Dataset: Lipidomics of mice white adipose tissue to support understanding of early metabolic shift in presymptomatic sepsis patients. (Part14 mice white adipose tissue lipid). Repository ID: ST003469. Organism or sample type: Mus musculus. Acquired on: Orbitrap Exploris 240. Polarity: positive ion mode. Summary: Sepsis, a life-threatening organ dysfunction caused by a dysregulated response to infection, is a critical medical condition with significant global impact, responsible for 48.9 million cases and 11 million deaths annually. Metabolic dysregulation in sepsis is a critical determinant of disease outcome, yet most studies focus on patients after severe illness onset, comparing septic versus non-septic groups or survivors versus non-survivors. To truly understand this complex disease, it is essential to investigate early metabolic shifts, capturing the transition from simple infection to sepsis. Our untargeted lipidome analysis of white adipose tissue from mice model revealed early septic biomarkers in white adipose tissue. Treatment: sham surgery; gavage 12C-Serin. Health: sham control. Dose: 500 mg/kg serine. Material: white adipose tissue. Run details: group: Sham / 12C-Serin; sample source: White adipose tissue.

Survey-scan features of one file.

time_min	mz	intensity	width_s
13.25	1058.254	1.8e7	4
13.25	967.211	1.5e7	5
13.26	848.272	2.2e8	3
13.27	636.556	1.5e8	3
13.27	641.512	4.4e7	4
13.27	657.486	1.2e7	4
13.31	984.237	1.0e8	8
13.31	774.253	1.8e7	4
13.34	536.613	1.6e7	4
13.39	908.239	3.4e7	4
13.41	1044.204	6.8e7	5
13.41	1100.267	3.2e7	5
13.41	1072.234	1.1e7	5
13.42	1134.254	5.5e7	6
13.42	758.222	2.0e7	3
13.42	1192.316	1.8e7	5
13.42	1190.316	1.7e7	5
13.43	1194.221	1.9e7	19
13.44	744.206	2.1e7	4
13.45	924.270	2.9e7	4
13.51	984.237	2.2e8	4
13.51	786.307	6.6e7	4
13.51	1040.298	5.3e7	4
13.51	1027.284	1.6e7	5
13.51	1026.284	1.5e7	5
13.51	991.185	9.8e6	5
13.52	1012.267	2.2e7	4
13.52	967.212	1.2e7	4
13.55	924.270	1.7e8	3
13.55	952.301	1.2e7	3
13.55	817.193	1.1e7	3
13.55	862.287	8.8e6	3
13.55	1250.283	8.4e6	22
13.56	818.194	9.0e6	3
13.56	980.333	8.6e6	3
13.58	966.317	1.3e9	3
13.58	1022.380	3.5e7	3
13.58	994.348	1.8e7	3
13.58	1008.360	1.0e7	3
13.59	982.257	7.3e7	3
13.59	1039.321	1.8e7	3
13.59	1038.320	1.6e7	3
13.61	892.298	1.3e7	3
13.62	299.062	8.9e6	6
13.63	1146.327	2.5e9	5
13.63	202.078	4.2e7	5
13.63	1174.356	2.8e7	5
13.63	1167.255	2.4e7	4
13.63	1148.158	1.9e7	4
13.63	1147.159	1.8e7	4
13.63	359.028	1.5e7	5
13.63	1148.460	1.3e7	3
13.63	1149.156	1.2e7	4
13.63	1149.494	1.2e7	3
13.63	355.070	1.1e7	5
13.63	1111.284	9.3e6	5
13.64	1202.389	1.3e8	5
13.64	1188.366	1.9e7	5
13.64	1148.191	1.7e7	4
13.64	1147.196	1.3e7	4
13.64	1112.290	1.1e7	4
13.64	203.086	8.6e6	5
13.66	813.684	1.2e7	5
13.66	1251.284	1.0e7	8
13.67	924.270	5.1e7	4
13.68	758.222	1.1e8	3
13.68	1134.255	5.0e7	5
13.68	1190.313	3.2e7	4
13.68	787.669	1.1e7	4
13.68	814.284	1.1e7	3
13.68	815.285	9.7e6	3
13.69	591.496	1.1e7	4
13.70	1133.274	1.5e7	3
13.70	684.240	1.4e7	4
13.70	1132.273	1.1e7	4
13.71	742.281	3.2e7	4
13.71	1386.193	1.7e7	6
13.72	1442.257	9.8e6	5
13.75	612.556	2.5e7	4
13.75	617.512	1.6e7	4
13.76	922.291	2.1e8	3
13.76	1352.206	2.5e7	3
13.76	1296.144	2.2e7	3
13.77	704.583	1.8e7	4
13.78	980.333	1.4e7	3
13.79	925.271	1.3e8	3
13.79	952.301	1.2e7	6
13.80	638.572	3.3e7	5
13.80	889.233	9.7e6	4
13.81	643.527	1.3e7	5
13.82	1058.256	1.2e7	6
13.85	1236.177	8.4e7	8
13.85	1176.210	8.3e7	5
13.85	1086.160	1.7e7	3
13.86	1074.288	3.8e7	4
13.86	1292.239	3.8e7	4
13.86	1232.273	3.1e7	5
13.86	1264.206	1.2e7	3
13.86	1204.239	8.9e6	5
13.90	1026.193	1.3e8	3
